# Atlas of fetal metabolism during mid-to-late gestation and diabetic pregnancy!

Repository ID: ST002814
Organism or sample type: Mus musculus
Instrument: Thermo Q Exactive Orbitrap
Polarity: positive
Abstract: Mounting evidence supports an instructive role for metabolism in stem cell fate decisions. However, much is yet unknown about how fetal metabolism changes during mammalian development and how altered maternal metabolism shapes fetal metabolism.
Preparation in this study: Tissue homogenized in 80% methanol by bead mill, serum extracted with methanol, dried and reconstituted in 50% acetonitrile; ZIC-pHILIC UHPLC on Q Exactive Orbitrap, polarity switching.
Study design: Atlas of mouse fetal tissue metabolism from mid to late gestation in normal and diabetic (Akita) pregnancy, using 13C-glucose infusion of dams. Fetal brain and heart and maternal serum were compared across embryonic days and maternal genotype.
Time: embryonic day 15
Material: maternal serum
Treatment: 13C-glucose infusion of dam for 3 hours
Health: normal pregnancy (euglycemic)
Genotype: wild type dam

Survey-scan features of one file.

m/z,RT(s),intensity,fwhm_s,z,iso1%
342.3099,272,8.2e4,41,-,-
127.1228,272,3.1e4,19,-,-
610.1040,272,3.0e4,35,-,-
120.0766,272,2.9e4,44,-,-
161.0914,272,2.6e4,50,-,-
221.1031,272,2.0e4,16,-,-
268.1392,272,1.5e4,19,-,-
204.0426,275,1.7e5,15,1,17
122.0688,275,1.6e5,35,-,-
121.0858,275,1.3e5,19,-,-
132.1082,275,1.3e5,44,-,-
121.1065,275,1.1e5,19,-,-
204.1351,275,1.0e5,35,-,-
121.0672,275,7.0e4,22,-,-
186.1118,275,6.6e4,53,-,-
514.3100,275,5.7e4,41,-,-
204.1379,275,5.6e4,44,-,-
241.0786,275,3.7e4,25,-,-
112.0869,275,3.4e4,178,-,-
444.2682,275,2.8e4,29,-,-
360.0673,275,2.3e4,35,-,-
398.0210,275,2.2e4,38,-,-
162.0544,275,2.0e4,16,-,-
220.0999,275,1.7e4,16,-,-
370.2320,278,2.2e5,47,1,21
204.1303,278,1.6e5,38,-,-
205.1200,278,9.5e4,32,-,-
121.0565,278,8.7e4,41,-,-
85.0280,278,7.4e4,19,-,-
261.1198,278,4.8e4,60,-,-
231.1442,278,4.7e4,19,-,-
152.0700,278,4.7e4,50,-,-
430.1526,278,4.6e4,32,-,-
319.0531,278,4.2e4,28,-,-
263.1953,278,3.4e4,32,-,-
413.3717,278,3.3e4,50,-,-
204.2005,281,2.8e5,38,1,9
747.2685,281,1.1e5,38,1,49
204.0475,281,1.1e5,31,-,-
312.1098,281,1.0e5,40,1,27
133.1330,281,8.8e4,22,-,-
201.1954,281,7.6e4,28,-,-
204.0815,281,7.3e4,28,-,-
204.1615,281,6.7e4,41,-,-
219.0965,281,5.3e4,44,-,-
190.0817,281,4.4e4,46,-,-
413.1395,281,4.1e4,25,-,-
107.9667,281,3.2e4,25,-,-
306.1646,281,2.4e4,19,-,-
122.0599,281,2.1e4,25,-,-
320.0441,281,1.8e4,32,-,-
118.0896,284,2.9e5,34,1,16
204.0933,284,2.4e5,25,-,-
118.0682,284,2.0e5,19,-,-
118.1030,284,1.8e5,31,-,-
280.1378,284,1.3e5,43,-,-
118.0930,284,1.1e5,37,-,-
399.0175,284,6.6e4,44,-,-
235.1642,284,6.2e4,25,-,-
121.0536,284,3.9e4,29,-,-
227.0420,284,3.4e4,22,-,-
222.1066,284,2.7e4,32,-,-
171.1161,284,2.2e4,15,-,-
320.1801,288,2.2e5,31,1,27
250.0499,288,1.7e5,79,-,-
150.0785,288,1.4e5,28,-,-
193.0941,288,1.4e5,72,-,-
132.1227,288,8.1e4,37,-,-
164.0912,288,7.4e4,44,-,-
209.0679,288,5.6e4,69,-,-
445.1626,288,4.8e4,38,-,-
132.1139,288,4.6e4,59,-,-
172.0396,288,4.5e4,12,-,-
262.1274,288,3.6e4,43,-,-
334.0915,288,3.5e4,31,-,-
286.1579,288,3.5e4,43,-,-
90.0916,288,2.7e4,80,-,-
515.3135,288,2.4e4,28,-,-
316.1742,288,2.2e4,34,-,-
318.1898,288,1.8e4,34,-,-
293.1525,288,1.7e4,22,-,-
283.2738,288,1.6e4,31,-,-
211.0681,291,2.5e5,25,-,-
119.0832,291,2.3e5,34,-,-
118.0918,291,1.6e5,34,-,-
150.0370,291,1.6e5,34,-,-
361.1445,291,1.5e5,40,1,15
118.0792,291,1.3e5,28,-,-
150.0527,291,8.1e4,37,-,-
212.0718,291,7.5e4,22,-,-
420.3172,291,6.7e4,276,-,-
204.1579,291,6.1e4,19,-,-
388.1883,291,5.3e4,31,-,-
319.1137,291,4.6e4,40,-,-
339.1400,291,3.4e4,19,-,-
150.0824,291,3.2e4,12,-,-
276.0788,291,3.1e4,50,-,-
155.0445,291,2.9e4,28,-,-
150.0324,291,2.9e4,22,-,-
150.0701,291,2.6e4,18,-,-
